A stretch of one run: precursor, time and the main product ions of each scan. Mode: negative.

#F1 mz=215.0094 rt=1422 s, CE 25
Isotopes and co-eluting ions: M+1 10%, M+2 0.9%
214.960: 1%; 215.009: 100%; 215.127: 1%

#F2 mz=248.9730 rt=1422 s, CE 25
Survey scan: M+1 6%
112.985: 3%; 154.973: 1%; 180.911: 1%; 248.973: 100%

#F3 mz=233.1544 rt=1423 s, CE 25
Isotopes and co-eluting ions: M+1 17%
95.077: 2%; 97.065: 3%; 144.953: 3%; 159.066: 11%; 164.926: 6%; 176.942: 3%
188.942: 6%; 233.154: 100%

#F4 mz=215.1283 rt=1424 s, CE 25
214.960: 1%; 215.009: 100%; 215.048: 1%; 215.058: 1%; 215.128: 1%

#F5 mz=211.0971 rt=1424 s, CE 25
138.964: 32%; 139.896: 24%; 143.899: 22%; 167.107: 81%; 167.143: 89%; 182.954: 54%
211.098: 100%

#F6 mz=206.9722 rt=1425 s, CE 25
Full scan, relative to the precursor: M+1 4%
118.992: 14%; 121.029: 2%; 162.982: 100%; 163.004: 4%; 163.076: 4%; 183.843: 2%
206.972: 56%

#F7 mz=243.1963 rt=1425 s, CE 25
120.019: 3%; 139.834: 3%; 144.912: 3%; 146.960: 26%; 148.959: 3%; 159.948: 2%
174.955: 100%; 225.150: 6%; 243.198: 20%

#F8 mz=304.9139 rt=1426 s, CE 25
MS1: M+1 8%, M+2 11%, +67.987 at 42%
146.960: 17%; 174.955: 100%; 301.215: 7%; 304.912: 4%

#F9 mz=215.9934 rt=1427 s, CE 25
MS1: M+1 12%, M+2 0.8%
144.008: 2%; 157.862: 1%; 215.993: 100%

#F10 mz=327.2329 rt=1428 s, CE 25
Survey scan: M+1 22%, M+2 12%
75.008: 33%; 134.899: 23%; 283.244: 54%; 327.228: 100%

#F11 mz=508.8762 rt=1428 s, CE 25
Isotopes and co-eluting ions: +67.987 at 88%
101.123: 7%; 174.955: 34%; 210.764: 8%; 225.227: 8%; 261.735: 8%; 301.214: 9%
304.914: 100%

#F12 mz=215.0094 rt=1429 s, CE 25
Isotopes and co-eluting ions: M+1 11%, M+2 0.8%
214.961: 1%; 214.970: 1%; 215.009: 100%; 215.048: 1%; 215.059: 1%; 215.127: 1%

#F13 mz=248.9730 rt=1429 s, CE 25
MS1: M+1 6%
112.984: 4%; 154.973: 1%; 180.912: 1%; 248.973: 100%

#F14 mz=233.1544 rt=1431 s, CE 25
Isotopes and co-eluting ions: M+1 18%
97.065: 4%; 100.925: 4%; 116.920: 3%; 144.954: 2%; 159.065: 7%; 164.927: 6%
188.942: 7%; 233.154: 100%

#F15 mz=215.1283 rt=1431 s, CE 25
214.971: 1%; 215.009: 100%; 215.048: 1%; 215.058: 1%; 215.128: 1%

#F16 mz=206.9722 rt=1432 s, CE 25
87.035: 2%; 110.945: 3%; 118.992: 16%; 121.029: 5%; 162.982: 100%; 206.972: 59%

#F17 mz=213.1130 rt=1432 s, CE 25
87.057: 16%; 118.923: 42%; 134.889: 17%; 151.112: 20%; 157.870: 16%; 169.087: 18%
169.123: 54%; 194.931: 15%; 195.102: 16%; 197.991: 34%; 213.113: 100%

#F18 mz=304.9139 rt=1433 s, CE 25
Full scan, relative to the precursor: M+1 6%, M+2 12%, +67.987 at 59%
146.960: 13%; 174.955: 100%; 229.769: 3%; 301.224: 3%; 304.913: 3%

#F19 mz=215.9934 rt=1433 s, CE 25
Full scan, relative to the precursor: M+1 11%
125.872: 1%; 144.008: 2%; 157.863: 1%; 215.993: 100%

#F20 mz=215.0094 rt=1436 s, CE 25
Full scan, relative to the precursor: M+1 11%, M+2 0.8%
214.960: 1%; 214.970: 1%; 215.009: 100%; 215.048: 1%; 215.127: 1%

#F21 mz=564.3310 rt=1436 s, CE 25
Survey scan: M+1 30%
200.947: 57%; 228.520: 100%; 301.214: 92%; 363.629: 52%; 464.427: 68%

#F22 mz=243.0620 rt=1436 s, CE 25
101.135: 2%; 110.025: 3%; 146.960: 31%; 174.955: 100%; 225.148: 4%

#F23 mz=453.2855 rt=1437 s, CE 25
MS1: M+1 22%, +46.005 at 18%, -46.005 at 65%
110.941: 43%; 112.985: 79%; 113.061: 33%; 242.159: 32%; 244.194: 32%; 301.231: 100%

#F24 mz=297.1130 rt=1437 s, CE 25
75.060: 92%; 110.946: 100%

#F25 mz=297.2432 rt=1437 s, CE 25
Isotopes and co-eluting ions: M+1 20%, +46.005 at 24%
297.170: 4%; 297.208: 7%; 297.243: 100%; 297.278: 3%

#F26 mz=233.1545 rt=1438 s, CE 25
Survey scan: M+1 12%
97.065: 4%; 100.925: 3%; 159.066: 8%; 164.927: 6%; 176.940: 2%; 188.942: 7%
233.154: 100%

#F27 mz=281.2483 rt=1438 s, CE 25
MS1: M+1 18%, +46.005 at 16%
176.068: 4%; 234.934: 4%; 281.248: 100%

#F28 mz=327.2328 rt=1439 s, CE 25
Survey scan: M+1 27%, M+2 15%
110.949: 64%; 114.152: 49%; 282.987: 53%; 283.243: 75%; 301.232: 100%; 322.800: 50%

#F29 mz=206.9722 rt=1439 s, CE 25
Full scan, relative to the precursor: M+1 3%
85.956: 2%; 118.992: 13%; 121.029: 5%; 162.895: 2%; 162.982: 100%; 163.004: 3%
163.076: 5%; 163.111: 2%; 192.042: 2%; 206.973: 51%

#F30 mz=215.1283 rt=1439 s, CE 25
214.960: 1%; 214.970: 1%; 215.009: 100%; 215.048: 1%; 215.059: 1%; 215.128: 1%

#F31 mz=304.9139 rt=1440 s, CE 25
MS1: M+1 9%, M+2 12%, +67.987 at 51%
87.886: 3%; 146.961: 17%; 174.955: 100%; 226.925: 8%; 301.230: 4%; 304.913: 4%

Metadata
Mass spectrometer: Thermo Q Exactive Plus Orbitrap
Study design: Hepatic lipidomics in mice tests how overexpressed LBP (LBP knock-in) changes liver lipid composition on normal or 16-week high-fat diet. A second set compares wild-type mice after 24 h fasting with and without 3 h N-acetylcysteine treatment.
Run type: pooled QC
Method: negative mode, reversed phase C18
This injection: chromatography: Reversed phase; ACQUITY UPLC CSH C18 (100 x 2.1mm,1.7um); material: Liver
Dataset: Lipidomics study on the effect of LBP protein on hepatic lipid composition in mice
